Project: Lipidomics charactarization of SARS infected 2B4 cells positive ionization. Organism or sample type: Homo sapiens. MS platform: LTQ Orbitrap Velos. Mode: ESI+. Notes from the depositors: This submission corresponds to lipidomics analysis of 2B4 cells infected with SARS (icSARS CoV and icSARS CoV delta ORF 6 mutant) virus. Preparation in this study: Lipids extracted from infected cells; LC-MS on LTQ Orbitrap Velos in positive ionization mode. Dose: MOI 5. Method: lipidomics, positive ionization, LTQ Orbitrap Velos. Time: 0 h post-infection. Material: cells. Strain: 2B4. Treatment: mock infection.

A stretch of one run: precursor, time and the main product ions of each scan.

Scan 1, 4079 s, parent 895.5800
{"peak_list": [[339.906, 9], [341.039, 4], [342.010, 5], [501.545, 46], [502.574, 36], [503.550, 67], [519.552, 77], [520.592, 54], [521.569, 100], [549.526, 5], [550.551, 7], [612.597, 6], [613.584, 6], [625.609, 5], [635.618, 5], [810.765, 4], [877.889, 9], [878.694, 24]]}

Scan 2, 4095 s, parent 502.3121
{"peak_list": [[264.238, 9], [361.264, 23], [415.149, 4], [484.545, 12], [485.359, 100]]}

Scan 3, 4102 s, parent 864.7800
{"peak_list": [[550.513, 10], [551.523, 9], [562.515, 4], [563.532, 34], [564.545, 92], [565.542, 100], [576.517, 8], [577.537, 30], [578.552, 67], [579.532, 74], [589.567, 14], [590.555, 56], [591.555, 76], [592.567, 19], [593.577, 21], [604.572, 11], [605.567, 16], [619.574, 4], [847.804, 52]]}

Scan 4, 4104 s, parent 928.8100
{"peak_list": [[577.529, 7], [578.564, 17], [579.570, 17], [627.578, 5], [628.588, 11], [629.573, 14], [654.615, 10], [655.603, 15], [893.870, 5], [911.855, 100]]}

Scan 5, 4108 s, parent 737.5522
{"peak_list": [[183.996, 49], [185.085, 7], [263.220, 65], [283.215, 8], [339.281, 6], [455.294, 11], [466.472, 12], [475.410, 36], [519.384, 12], [583.711, 8], [591.646, 19], [601.533, 18], [611.592, 8], [613.622, 45], [614.520, 10], [625.664, 10], [641.728, 10], [653.456, 8], [658.202, 12], [663.544, 28], [664.535, 7], [677.555, 11], [679.491, 6], [681.523, 9], [702.674, 7], [704.676, 19], [719.666, 100], [720.588, 30]]}

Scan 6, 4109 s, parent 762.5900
{"peak_list": [[184.017, 100], [185.021, 26], [185.979, 10], [577.552, 35]]}

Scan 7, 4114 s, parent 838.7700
{"peak_list": [[536.515, 8], [537.513, 18], [538.532, 34], [539.515, 31], [549.594, 5], [550.534, 17], [551.561, 31], [552.534, 34], [553.534, 39], [563.526, 23], [564.536, 83], [565.550, 100], [566.536, 10], [567.563, 11], [577.620, 6], [578.552, 23], [579.559, 31], [592.604, 12], [593.565, 17], [653.598, 20], [779.594, 4], [821.796, 19]]}

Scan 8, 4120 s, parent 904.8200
{"peak_list": [[603.585, 26], [604.580, 87], [605.576, 100], [887.823, 36]]}

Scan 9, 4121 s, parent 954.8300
{"peak_list": [[605.586, 7], [606.592, 18], [607.590, 18], [627.544, 4], [633.601, 4], [652.574, 11], [653.570, 17], [654.595, 12], [655.585, 14], [681.609, 5], [919.817, 5], [937.820, 100], [938.695, 4]]}

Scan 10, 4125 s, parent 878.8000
{"peak_list": [[577.595, 29], [578.573, 93], [579.527, 100], [580.219, 5], [603.596, 10], [604.568, 40], [605.555, 51], [861.806, 29]]}

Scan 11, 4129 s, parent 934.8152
{"peak_list": [[283.045, 4], [287.014, 2], [313.328, 2], [589.643, 15], [605.653, 4], [623.625, 2], [624.604, 2], [625.552, 5], [626.640, 4], [628.520, 2], [630.733, 4], [635.651, 3], [648.625, 2], [649.544, 7], [650.589, 5], [651.620, 11], [652.665, 17], [653.692, 4], [654.676, 2], [674.632, 10], [675.618, 12], [676.763, 1], [677.644, 2], [749.382, 5], [893.252, 2], [917.112, 6], [918.003, 19], [934.823, 100]]}

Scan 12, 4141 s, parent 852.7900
{"peak_list": [[550.563, 9], [551.568, 26], [552.566, 51], [553.557, 39], [577.605, 32], [578.590, 100], [579.564, 90], [606.601, 8], [607.611, 9], [834.844, 5], [835.843, 13]]}
